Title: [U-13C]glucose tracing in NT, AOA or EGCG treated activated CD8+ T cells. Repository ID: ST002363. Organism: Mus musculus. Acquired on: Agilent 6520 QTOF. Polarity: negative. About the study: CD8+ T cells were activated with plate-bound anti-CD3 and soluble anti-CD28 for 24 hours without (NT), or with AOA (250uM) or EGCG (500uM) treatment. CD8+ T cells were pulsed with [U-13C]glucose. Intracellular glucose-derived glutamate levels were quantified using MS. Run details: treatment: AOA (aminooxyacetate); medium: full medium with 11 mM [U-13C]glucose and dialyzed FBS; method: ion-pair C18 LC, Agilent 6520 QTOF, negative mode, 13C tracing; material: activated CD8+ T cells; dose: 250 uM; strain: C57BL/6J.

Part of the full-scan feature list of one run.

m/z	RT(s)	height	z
1167.298	374	2.5e3	-
827.361	375	3.3e3	-
1302.769	375	3.3e3	1
997.327	375	3.3e3	2
1031.321	375	3.1e3	-
1337.257	375	1.9e3	2
1506.731	375	1.4e3	1
1473.241	375	1.3e3	2
1166.792	375	4.5e3	-
1234.780	375	4.1e3	1
929.338	375	3.8e3	2
1404.746	375	3.7e3	-
895.342	375	3.5e3	1
1065.313	375	3.2e3	2
1099.321	375	2.7e3	-
1370.757	375	2.6e3	1
1438.743	375	2.4e3	-
1540.721	375	1.9e3	1
1473.223	375	1.5e3	-
690.880	375	1.4e3	-
1223.446	375	1.3e3	-
1382.410	375	1.2e3	-
1223.784	375	1.1e3	-
861.351	375	3.8e3	2
1472.735	375	2.7e3	-
1133.301	375	2.6e3	2
1269.272	375	2.2e3	2
759.371	375	2.1e3	-
862.854	375	1.9e3	-
1371.263	375	1.7e3	-
1246.109	375	1.3e3	1
793.361	375	3.1e3	-
1574.719	375	1.3e3	-
968.341	376	4.5e3	1
1240.295	376	2.6e3	1
1342.270	376	2.3e3	1
1410.262	376	2.1e3	1
866.862	376	1.7e3	2
1478.247	376	1.5e3	1
1342.774	376	1.5e3	-
